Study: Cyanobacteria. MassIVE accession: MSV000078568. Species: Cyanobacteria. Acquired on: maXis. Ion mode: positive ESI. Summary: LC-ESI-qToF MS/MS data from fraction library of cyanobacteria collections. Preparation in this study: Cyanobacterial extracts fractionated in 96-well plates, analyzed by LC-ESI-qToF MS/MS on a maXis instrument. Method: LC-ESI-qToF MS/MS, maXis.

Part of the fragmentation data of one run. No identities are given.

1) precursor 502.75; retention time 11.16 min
mz	158.96	184.89	184.91	202.89	226.95	227.95	228.96	230.92	231.15	252.88	263.18	295.94	301.18	320.86	347.90	365.11	371.23	388.85	437.00	439.16	448.35	456.86	459.39	482.28	499.36	500.52	502.36	502.49
I(rel)	90	98	75	87	109	72	72	70	81	137	72	85	89	124	75	92	75	107	73	83	77	147	79	72	122	113	335	1000

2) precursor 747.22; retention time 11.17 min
mz	158.96	200.95	222.08	226.95	242.18	311.93	321.88	353.01	362.46	373.18	446.89	473.92	478.84	492.74	542.49	608.88	612.98	709.37	709.50	710.38	710.47	711.38	712.65	744.62	744.83	745.47	746.85	747.60
I(rel)	205	148	66	163	84	74	69	86	67	69	103	67	66	76	67	155	76	1000	104	543	106	516	69	67	195	103	413	67

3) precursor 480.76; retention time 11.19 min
mz	93.36	102.09	204.29	207.04	228.23	229.23	230.24	242.28	256.26	257.27	258.28	272.40	284.29	326.23	340.36	345.22	353.99	396.53	436.95	440.15	441.29	464.52	478.55	480.41	480.52	480.55	480.64	480.93
I(rel)	45	44	39	43	81	40	39	52	166	50	45	42	89	44	51	59	43	67	39	36	79	36	40	45	1000	961	42	36

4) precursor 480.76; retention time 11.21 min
mz	166.16	167.26	216.92	228.23	241.27	242.92	254.29	256.26	256.29	269.63	284.29	298.31	302.85	312.13	352.35	380.64	387.22	411.07	412.70	423.41	441.29	443.74	465.52	465.83	480.45	480.52	480.55	481.03
I(rel)	42	48	37	93	51	41	37	120	47	49	115	47	40	40	42	62	45	44	42	45	39	41	51	39	42	990	1000	42

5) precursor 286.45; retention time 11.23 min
mz	107.09	109.10	113.74	152.50	176.06	205.33	222.98	224.85	240.24	243.89	245.17	246.08	249.15	268.30	269.30	284.08	284.29	284.33	286.15	286.31
I(rel)	64	60	43	44	54	43	56	55	56	71	54	49	43	57	49	64	286	92	49	1000

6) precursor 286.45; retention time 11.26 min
mz	97.10	113.07	144.10	172.00	243.13	261.90	283.29	284.29	284.33	286.25	286.31	286.36
I(rel)	61	62	46	50	55	54	65	556	177	54	1000	65

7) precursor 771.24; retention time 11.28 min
mz	158.96	226.91	226.95	227.96	228.96	294.94	330.74	358.40	362.93	363.93	408.32	417.01	430.91	441.26	469.92	498.90	499.90	566.89	566.95	570.86	634.88	636.88	639.79	702.86	719.37	736.49	771.50	771.64
I(rel)	202	52	1000	44	49	69	48	43	290	49	47	44	708	50	51	423	48	317	45	43	154	49	46	90	48	51	100	86

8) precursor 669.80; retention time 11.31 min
mz	71.49	130.04	158.96	226.95	227.95	231.20	235.13	255.04	283.26	294.93	310.83	362.93	363.93	374.90	430.91	431.92	498.90	499.91	557.34	566.90	634.88	665.79	667.49	669.47	669.55	669.65	669.97	670.06
I(rel)	28	30	65	235	29	27	27	33	28	43	28	171	28	27	61	40	47	26	29	28	40	26	37	1000	29	37	921	26

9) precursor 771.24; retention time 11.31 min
mz	158.96	159.97	160.97	183.07	226.95	227.95	242.93	244.23	294.94	336.83	362.92	366.04	430.92	432.92	467.12	497.31	498.90	520.31	556.76	566.89	634.88	699.00	702.87	769.00	769.48	770.85	771.49	771.58
I(rel)	299	97	128	103	1000	166	122	93	105	93	333	139	478	84	84	93	743	91	143	429	232	99	133	93	116	179	143	128

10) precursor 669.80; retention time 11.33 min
mz	56.40	66.19	158.96	226.95	243.18	243.67	270.98	294.94	362.93	363.93	401.12	430.91	498.90	585.89	612.56	617.47	633.43	640.45	666.75	666.90	667.39	667.48	669.47	669.61	669.76	669.90	669.97	670.09
I(rel)	21	19	56	133	21	28	18	22	74	20	19	66	54	21	19	19	22	22	21	18	36	46	1000	20	23	19	780	18

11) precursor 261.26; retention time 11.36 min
mz	55.47	60.13	119.96	128.95	131.99	176.93	180.98	184.81	187.05	188.98	193.09	197.89	210.21	219.09	223.32	240.22	259.03	259.11	259.28	261.05	261.13	261.19
I(rel)	34	39	46	43	43	40	38	38	42	32	37	33	36	35	33	42	51	55	66	28	1000	47

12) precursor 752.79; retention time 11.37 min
mz	48.19	158.96	211.99	224.24	226.95	227.95	252.87	256.96	378.10	420.83	430.93	487.19	497.29	498.91	601.21	608.76	634.87	655.29	669.47	669.97	708.59	709.38	710.39	711.38	712.38	712.62	713.38	749.51
I(rel)	111	88	99	92	348	82	128	90	82	90	96	124	147	101	84	94	86	88	86	90	92	1000	344	499	298	84	84	174
